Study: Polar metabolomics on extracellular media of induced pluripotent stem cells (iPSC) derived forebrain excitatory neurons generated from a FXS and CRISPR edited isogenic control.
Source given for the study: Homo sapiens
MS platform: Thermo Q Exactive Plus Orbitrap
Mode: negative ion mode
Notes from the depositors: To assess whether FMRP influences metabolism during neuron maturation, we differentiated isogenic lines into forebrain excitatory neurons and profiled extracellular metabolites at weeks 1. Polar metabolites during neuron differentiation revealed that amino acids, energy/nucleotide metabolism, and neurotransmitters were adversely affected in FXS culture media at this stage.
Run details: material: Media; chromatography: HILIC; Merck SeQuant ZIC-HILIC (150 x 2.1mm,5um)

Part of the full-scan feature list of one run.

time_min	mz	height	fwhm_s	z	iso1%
6.18	79.956	5.2e4	10	-	-
6.18	136.014	4.7e4	20	-	-
6.19	489.213	4.9e4	13	1	17
6.19	452.090	4.0e4	14	-	-
6.21	117.020	1.8e5	10	-	-
6.21	126.091	5.7e4	19	-	-
6.21	97.003	5.6e4	10	-	-
6.21	144.019	4.8e4	23	-	-
6.21	122.054	4.6e4	25	-	-
6.21	137.054	4.2e4	13	-	-
6.23	114.018	1.7e5	49	-	-
6.23	300.107	1.3e5	13	1	7
6.23	130.081	1.0e5	6	-	-
6.23	216.124	8.1e4	17	-	-
6.23	115.014	8.0e4	10	-	-
6.23	182.056	6.8e4	19	-	-
6.23	119.035	5.5e4	6	-	-
6.23	164.065	4.9e4	10	-	-
6.23	199.081	4.9e4	19	-	-
6.23	92.032	4.6e4	22	-	-
6.23	84.027	4.4e4	10	-	-
6.23	215.105	4.3e4	9	-	-
6.23	139.061	3.9e4	7	-	-
6.23	141.020	3.4e4	6	-	-
6.26	135.970	8.7e4	74	-	-
6.26	130.929	5.9e4	26	-	-
6.26	180.064	4.4e4	13	-	-
6.28	215.068	8.4e4	22	-	-
6.28	138.019	6.4e4	32	-	-
6.28	115.002	3.9e4	13	-	-
6.30	262.067	4.9e4	12	-	-
6.30	168.049	4.7e4	22	-	-
6.30	207.088	4.2e4	13	-	-
6.30	160.039	3.6e4	6	-	-
6.33	116.927	1.5e5	49	-	-
6.33	121.059	6.2e4	23	-	-
6.33	220.084	6.0e4	20	-	-
6.33	96.044	5.8e4	22	-	-
6.33	181.051	5.7e4	19	-	-
6.33	155.045	5.5e4	14	-	-
6.33	106.043	5.4e4	6	-	-
6.33	214.109	5.3e4	14	-	-
6.33	149.082	4.8e4	14	-	-
6.33	95.060	4.6e4	10	-	-
6.33	127.014	4.6e4	16	-	-
6.33	102.018	4.5e4	9	-	-
6.33	174.041	4.3e4	20	-	-
6.33	226.084	4.0e4	16	-	-
6.33	178.073	3.6e4	13	-	-
6.33	263.078	3.3e4	12	-	-
6.35	162.959	9.9e4	26	-	-
6.35	194.905	6.1e4	20	-	-
6.35	164.065	4.4e4	7	-	-
6.35	170.082	3.9e4	20	-	-
6.38	117.020	1.9e5	6	-	-
6.38	76.003	1.1e5	30	-	-
6.38	156.942	5.7e4	14	-	-
6.38	173.957	4.7e4	17	-	-
6.38	135.038	4.6e4	16	-	-
6.38	126.030	4.3e4	14	-	-
6.38	141.020	4.1e4	9	-	-
6.38	170.072	4.1e4	10	-	-
6.38	281.108	3.5e4	14	-	-
6.38	94.037	3.3e4	6	-	-
6.40	113.034	1.0e5	34	-	-
6.40	79.956	8.0e4	13	-	-
6.40	228.932	7.5e4	16	-	-
6.40	299.066	5.7e4	27	-	-
6.40	269.149	3.5e4	10	-	-
6.42	94.040	6.8e4	25	-	-
6.42	130.134	3.4e4	11	-	-
6.42	180.041	3.3e4	6	-	-
6.42	169.040	3.2e4	6	-	-
6.45	122.967	5.0e4	14	-	-
6.45	96.968	3.6e4	16	-	-
6.47	255.133	2.3e5	14	-	-
6.47	154.946	1.6e5	32	-	-
6.47	74.992	6.4e4	39	-	-
6.47	232.925	3.6e4	19	-	-
6.47	238.870	3.3e4	21	-	-
6.47	117.055	3.2e4	6	-	-
6.50	117.067	1.4e5	6	-	-
6.50	241.084	1.1e5	15	-	-
6.50	130.081	9.7e4	17	-	-
6.50	339.200	8.1e4	67	-	-
6.50	206.046	7.1e4	32	-	-
6.50	180.033	5.2e4	7	-	-
6.50	192.066	4.6e4	19	-	-
6.50	201.049	4.4e4	9	-	-
6.50	263.105	4.2e4	4	-	-
6.50	115.003	3.6e4	12	-	-
6.50	254.047	3.4e4	7	-	-
6.50	248.079	3.2e4	7	-	-
6.52	146.965	1.6e5	27	-	-
6.52	215.056	6.4e4	33	-	-
6.52	203.013	5.8e4	11	-	-
6.52	230.032	4.0e4	9	-	-
6.52	71.012	3.9e4	17	-	-
6.54	238.128	1.4e5	36	1	13
6.54	116.058	1.1e5	6	-	-
